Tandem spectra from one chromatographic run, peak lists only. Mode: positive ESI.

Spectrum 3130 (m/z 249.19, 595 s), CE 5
```
55.70  410
68.36  508
77.23  311
82.05  884
92.24  426
93.44  475
105.07  999
107.69  295
125.91  622
131.31  311
131.91  753
132.01  377
139.91  311
146.73  311
146.94  426
153.13  295
154.23  475
169.42  606
183.07  491
192.17  442
195.01  442
198.57  753
211.70  344
230.34  540
239.10  508
239.36  459
249.18  938
249.19  618
```

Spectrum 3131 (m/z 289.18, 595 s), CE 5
```
80.96  611
90.08  209
155.02  462
160.87  283
181.63  298
200.35  432
200.44  253
215.11  328
232.90  239
260.06  224
274.38  895
289.10  358
289.18  354
289.18  999
```

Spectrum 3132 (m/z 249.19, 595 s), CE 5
```
51.86  176
105.08  176
124.92  282
147.12  350
149.10  528
150.58  211
168.91  188
176.12  340
177.17  646
179.40  517
209.13  223
231.17  400
231.18  424
235.40  505
249.15  986
249.19  999
249.20  330
```

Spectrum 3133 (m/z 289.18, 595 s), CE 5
```
55.95  95
90.30  97
99.04  102
141.72  77
156.20  154
158.87  97
180.87  149
187.04  102
201.89  97
252.02  138
253.22  82
264.15  143
270.28  87
289.18  999
289.26  82
```

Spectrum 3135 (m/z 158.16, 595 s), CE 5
```
56.80  404
65.77  331
71.45  184
73.44  625
84.47  267
92.65  294
103.76  156
106.46  303
106.54  221
127.62  404
128.16  331
130.65  331
158.10  228
158.15  279
158.16  999
```

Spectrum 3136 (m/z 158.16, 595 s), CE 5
```
55.83  117
76.99  80
102.09  457
105.07  165
158.10  154
158.16  999
```

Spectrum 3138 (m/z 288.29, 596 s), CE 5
```
53.85  184
56.63  261
58.96  152
68.74  246
85.30  296
85.91  264
86.68  376
87.81  272
97.75  280
108.83  176
110.67  176
126.46  176
146.60  224
150.79  224
154.42  264
177.96  136
180.62  272
201.47  184
203.80  144
213.05  488
241.31  184
248.31  184
251.85  184
259.04  160
263.03  216
271.09  144
288.25  136
288.30  999
```

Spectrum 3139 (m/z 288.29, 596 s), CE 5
```
89.95  229
145.01  313
162.97  277
187.54  180
209.26  217
228.21  481
247.41  337
248.87  205
249.11  241
270.97  277
275.50  337
288.15  493
288.29  999
288.58  169
```

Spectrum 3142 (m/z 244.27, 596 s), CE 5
```
51.98  296
55.46  462
60.95  517
66.55  333
73.63  833
77.81  296
78.59  389
83.13  518
87.31  481
91.93  721
107.53  555
138.68  555
146.25  426
147.93  296
157.16  351
162.53  537
163.84  351
167.34  296
173.36  777
177.86  314
186.00  537
191.17  629
204.14  444
218.63  592
224.21  278
244.15  444
244.27  999
```

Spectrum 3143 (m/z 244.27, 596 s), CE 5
```
55.87  103
78.24  97
133.10  82
134.26  128
143.83  82
167.87  92
190.16  215
204.62  77
229.20  113
244.27  999
```

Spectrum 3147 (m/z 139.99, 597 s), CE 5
```
57.93  440
59.76  222
61.93  317
62.21  999
74.33  222
77.75  333
81.65  809
86.50  349
88.35  523
92.37  793
95.08  507
98.96  254
100.96  634
101.02  301
101.60  349
102.02  444
110.29  428
128.06  301
137.01  380
139.99  238
140.07  285
```

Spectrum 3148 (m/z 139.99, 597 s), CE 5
```
57.94  680
84.44  361
96.08  553
98.96  372
99.19  978
100.93  595
100.96  999
129.85  765
139.99  247
139.99  829
```

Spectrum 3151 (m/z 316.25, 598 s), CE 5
```
50.58  19
62.73  27
63.85  21
76.17  30
80.43  22
81.30  27
85.03  88
91.89  33
94.05  23
102.50  25
127.43  33
130.78  41
131.16  39
134.48  22
144.10  29
156.15  19
189.23  21
212.90  23
221.85  26
225.30  27
257.18  127
261.01  25
272.50  23
276.02  27
297.69  31
301.18  54
309.08  21
316.25  999
```

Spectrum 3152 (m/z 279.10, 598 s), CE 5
```
52.53  46
55.80  36
112.13  36
146.23  51
149.13  54
161.61  42
195.86  66
200.96  80
201.05  541
201.29  81
201.46  34
202.05  159
202.06  47
210.89  51
221.42  34
223.04  42
223.40  24
241.07  58
256.06  61
261.24  47
279.10  999
```

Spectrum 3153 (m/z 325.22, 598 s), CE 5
```
151.91  205
153.11  145
180.10  128
214.66  145
216.07  128
223.15  188
235.19  445
243.89  453
268.29  120
295.20  231
295.42  137
313.64  171
325.07  163
325.17  214
325.22  999
325.23  412
```

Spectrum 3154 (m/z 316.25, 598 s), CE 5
```
70.67  27
85.03  106
131.05  12
137.13  16
144.10  15
176.89  11
221.39  13
238.89  16
254.88  17
257.18  12
259.19  18
261.85  21
264.60  14
288.18  12
292.90  10
306.27  18
311.88  12
316.25  999
```

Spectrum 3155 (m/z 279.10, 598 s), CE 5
```
61.83  51
65.21  47
73.63  29
96.17  37
163.15  51
172.04  95
201.04  82
201.05  344
201.38  54
202.37  60
207.58  74
214.92  45
215.88  47
221.16  39
240.15  51
246.52  33
266.11  29
279.09  633
279.10  999
```

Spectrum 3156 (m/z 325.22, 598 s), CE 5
```
141.10  110
143.04  85
158.12  75
181.50  155
228.10  175
243.13  215
295.21  95
305.85  90
306.28  110
325.22  999
325.23  290
```

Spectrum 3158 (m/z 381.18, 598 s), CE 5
```
79.75  387
88.23  387
90.21  419
113.48  693
121.68  483
128.93  999
137.73  806
139.56  660
149.24  580
158.99  322
160.58  370
164.58  322
175.74  338
176.46  387
200.70  387
239.66  564
241.75  596
248.53  419
274.77  758
295.82  532
297.95  354
346.56  580
348.27  403
372.14  354
373.73  467
378.36  790
381.18  709
381.25  258
```

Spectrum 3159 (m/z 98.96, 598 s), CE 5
```
69.16  999
```

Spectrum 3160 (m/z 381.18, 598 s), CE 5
```
60.95  188
67.84  156
77.56  386
295.49  209
309.14  167
339.12  230
343.25  376
349.19  271
378.99  156
381.19  999
381.25  612
381.26  521
```

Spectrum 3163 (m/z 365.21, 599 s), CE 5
```
58.84  134
66.65  264
70.80  214
130.47  164
147.18  204
167.91  124
169.05  174
175.70  234
185.65  114
192.78  259
218.23  144
244.74  124
246.80  189
275.22  154
284.93  154
296.09  144
306.73  139
323.79  189
324.17  169
327.31  119
328.85  144
336.85  129
340.26  209
347.20  126
350.42  134
356.75  224
365.21  999
365.28  234
```

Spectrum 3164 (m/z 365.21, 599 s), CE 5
```
53.10  64
137.10  146
152.61  81
175.50  91
201.33  68
238.86  374
241.41  68
252.35  214
302.10  82
307.28  173
347.20  201
352.96  82
365.14  87
365.21  999
365.22  330
365.28  87
365.53  82
```

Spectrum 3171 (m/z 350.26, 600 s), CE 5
```
51.51  765
61.05  149
81.92  373
115.10  290
116.88  252
122.49  373
123.84  177
131.87  187
132.67  186
154.14  205
164.18  458
242.37  186
243.42  570
254.47  271
262.46  168
267.19  159
272.06  168
273.81  243
280.18  233
288.09  205
295.14  243
298.24  327
306.98  168
319.17  336
324.89  261
334.93  999
350.20  168
350.26  765
```

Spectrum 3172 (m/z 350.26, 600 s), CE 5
```
67.64  212
69.75  651
71.49  227
74.68  212
99.31  560
116.10  303
134.49  303
144.07  288
153.26  591
170.92  317
177.92  242
196.45  227
197.40  318
256.13  333
268.88  212
277.68  742
307.74  273
350.10  242
350.26  226
350.26  999
```

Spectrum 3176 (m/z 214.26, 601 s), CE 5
```
67.65  152
73.15  260
73.67  358
75.01  287
83.95  448
84.89  170
98.29  206
99.55  134
100.21  206
106.11  152
116.00  170
116.20  233
118.88  340
122.61  233
126.93  250
128.41  197
142.31  206
153.21  242
154.34  197
179.44  206
182.07  349
187.21  188
189.60  296
192.60  161
202.97  269
214.14  224
214.25  999
214.26  318
```

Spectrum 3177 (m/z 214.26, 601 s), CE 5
```
73.19  329
79.30  149
101.37  112
126.96  186
130.77  99
135.28  104
138.91  217
170.56  149
172.86  99
183.04  129
187.12  112
197.90  279
214.04  87
214.10  118
214.15  99
214.26  999
```

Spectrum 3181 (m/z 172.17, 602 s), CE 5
```
53.64  260
58.36  999
62.41  465
63.60  225
71.20  241
74.10  462
78.36  807
88.16  342
106.42  383
116.11  588
129.66  219
133.93  205
136.99  630
172.11  451
172.17  958
```

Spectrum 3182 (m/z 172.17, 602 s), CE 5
```
53.59  413
86.02  114
89.02  120
94.71  155
96.96  130
119.67  90
122.60  96
131.93  120
141.80  90
172.17  999
```

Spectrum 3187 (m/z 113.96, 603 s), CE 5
```
58.05  516
59.24  516
63.64  580
67.97  709
73.63  999
75.98  516
80.56  516
82.16  516
91.35  805
93.45  870
97.08  838
102.35  612
```

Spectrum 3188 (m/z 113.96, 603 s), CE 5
```
51.23  540
58.45  348
87.00  500
92.35  348
94.53  999
106.31  586
114.09  478
```

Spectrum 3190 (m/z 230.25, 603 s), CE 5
```
51.03  173
54.05  215
56.56  617
57.87  346
62.11  227
70.75  314
82.81  195
87.09  292
88.02  216
96.76  205
98.64  323
99.20  487
108.38  411
119.24  314
120.48  390
134.53  238
136.62  562
137.40  584
140.14  270
142.00  270
177.05  270
186.93  162
187.93  162
203.20  281
207.58  855
228.38  216
230.25  999
230.26  565
```

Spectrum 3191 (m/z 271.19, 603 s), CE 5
```
127.54  147
156.89  243
159.66  220
178.10  192
183.92  152
185.49  243
214.04  119
243.23  96
254.11  107
254.25  79
256.95  113
271.19  999
271.22  327
271.29  158
```

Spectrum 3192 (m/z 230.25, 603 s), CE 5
```
56.95  392
61.54  810
66.10  496
87.29  317
117.07  337
136.08  397
151.11  436
155.89  423
155.89  999
163.11  377
204.54  377
217.06  377
217.11  516
230.12  556
230.14  595
230.25  813
230.56  853
```

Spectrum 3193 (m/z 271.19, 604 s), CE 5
```
58.98  79
188.91  101
230.11  124
246.71  141
271.10  158
271.16  101
271.17  85
271.19  375
271.19  999
```

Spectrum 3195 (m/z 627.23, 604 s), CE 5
```
55.77  462
90.34  379
99.34  962
116.06  296
126.11  509
149.88  268
151.99  259
179.86  259
195.47  277
195.94  361
204.00  250
223.45  259
242.83  481
256.27  259
267.24  278
271.79  250
272.75  897
374.28  250
431.41  361
438.03  305
459.71  361
498.82  305
500.50  278
529.89  278
539.21  361
570.86  370
596.96  305
627.23  999
```

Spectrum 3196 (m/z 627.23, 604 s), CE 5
```
61.66  484
91.96  155
107.23  155
157.05  247
172.91  546
182.52  556
196.80  155
207.21  216
221.12  155
234.68  196
242.19  155
246.47  155
251.12  237
327.76  155
354.48  237
368.71  165
415.26  288
473.41  196
484.51  216
499.35  360
511.12  155
518.06  330
573.15  484
586.01  206
599.77  175
620.84  175
627.24  999
```

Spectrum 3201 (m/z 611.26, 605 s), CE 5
```
62.34  370
86.17  382
101.88  999
111.43  555
114.46  432
122.51  395
143.34  395
241.47  938
258.75  370
261.23  345
288.29  345
329.64  358
379.80  432
385.02  469
398.47  419
412.42  395
431.00  456
458.24  506
468.93  456
470.54  370
471.81  382
474.60  481
518.50  370
529.90  579
541.53  530
565.96  506
591.41  407
611.26  432
```

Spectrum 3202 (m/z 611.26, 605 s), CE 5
```
53.71  367
58.29  338
58.92  264
81.27  349
87.61  852
146.55  323
201.58  411
251.80  999
358.08  485
400.85  279
402.95  264
403.14  573
406.03  382
425.71  353
445.68  338
457.73  250
493.78  514
516.01  309
536.26  441
539.24  561
552.27  309
583.48  382
590.68  338
607.91  397
611.20  309
611.25  496
611.27  301
611.28  338
```

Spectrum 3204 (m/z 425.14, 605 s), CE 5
```
60.67  200
100.26  291
107.02  200
119.42  309
164.74  200
174.29  236
181.93  200
196.74  300
206.76  254
211.95  254
231.34  209
233.58  209
236.67  427
240.48  318
251.23  300
253.42  218
267.71  281
292.31  263
305.76  318
317.93  200
342.41  227
350.12  372
351.49  309
356.13  400
393.30  254
414.00  799
425.14  999
425.19  509
```

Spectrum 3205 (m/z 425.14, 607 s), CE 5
```
165.18  72
250.95  28
272.93  27
287.48  33
334.11  19
336.81  18
345.82  24
345.98  18
354.01  17
382.49  39
382.59  18
385.23  19
400.41  33
405.48  54
410.35  17
411.37  25
424.97  31
425.14  999
425.17  65
```

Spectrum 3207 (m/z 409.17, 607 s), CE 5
```
75.85  30
78.34  20
83.01  24
92.34  22
94.81  13
100.25  19
124.13  20
134.74  59
138.68  25
199.58  36
208.07  20
208.20  15
215.93  24
250.95  16
262.47  13
265.53  15
272.50  16
272.51  21
298.73  20
302.22  31
318.84  32
330.45  15
346.82  13
365.23  18
395.38  18
399.00  14
409.17  999
409.30  14
```

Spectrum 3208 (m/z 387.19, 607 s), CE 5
```
79.06  140
90.10  228
105.07  999
105.28  199
106.07  212
119.05  184
125.44  272
135.03  530
156.32  147
157.40  140
192.44  155
205.68  118
298.35  317
308.57  155
309.40  110
320.35  147
321.26  221
345.56  140
355.92  155
387.19  869
```

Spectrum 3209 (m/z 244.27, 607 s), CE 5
```
74.43  106
84.57  90
86.45  133
100.38  205
226.25  115
244.06  127
244.27  999
```

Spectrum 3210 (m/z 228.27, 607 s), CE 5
```
131.32  57
160.53  57
168.89  59
170.13  46
213.13  39
228.27  999
```

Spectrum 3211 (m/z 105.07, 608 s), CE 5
```
76.68  400
77.04  999
105.07  624
```

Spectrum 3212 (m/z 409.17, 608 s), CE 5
```
72.95  19
157.07  14
210.13  16
219.84  36
295.26  30
309.80  27
316.82  12
319.54  16
332.46  55
337.94  13
369.15  19
371.20  14
385.22  17
409.17  999
```

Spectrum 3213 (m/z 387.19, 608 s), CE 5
```
82.19  146
105.07  999
106.07  252
142.40  193
173.47  123
326.09  82
387.16  100
387.18  594
387.19  358
387.19  217
387.23  105
```

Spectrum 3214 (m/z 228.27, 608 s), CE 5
```
156.89  80
228.27  999
```

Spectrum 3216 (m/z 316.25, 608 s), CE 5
```
51.58  60
51.73  117
58.27  40
69.11  49
71.31  45
71.67  39
98.49  41
107.35  70
110.00  39
121.55  72
122.53  43
122.80  43
139.12  43
148.10  64
151.65  43
155.15  55
169.39  45
201.07  49
202.87  45
203.46  72
211.20  53
232.93  105
258.18  39
275.88  43
281.13  41
305.90  41
307.62  49
316.25  999
```

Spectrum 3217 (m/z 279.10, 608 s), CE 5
```
69.07  73
117.01  19
124.90  23
197.07  16
201.05  130
201.05  32
202.05  13
202.06  22
204.33  28
222.06  18
224.36  19
239.62  16
240.08  27
241.09  31
263.50  17
279.10  999
279.16  37
```

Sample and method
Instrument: Waters SYNAPT G2-S
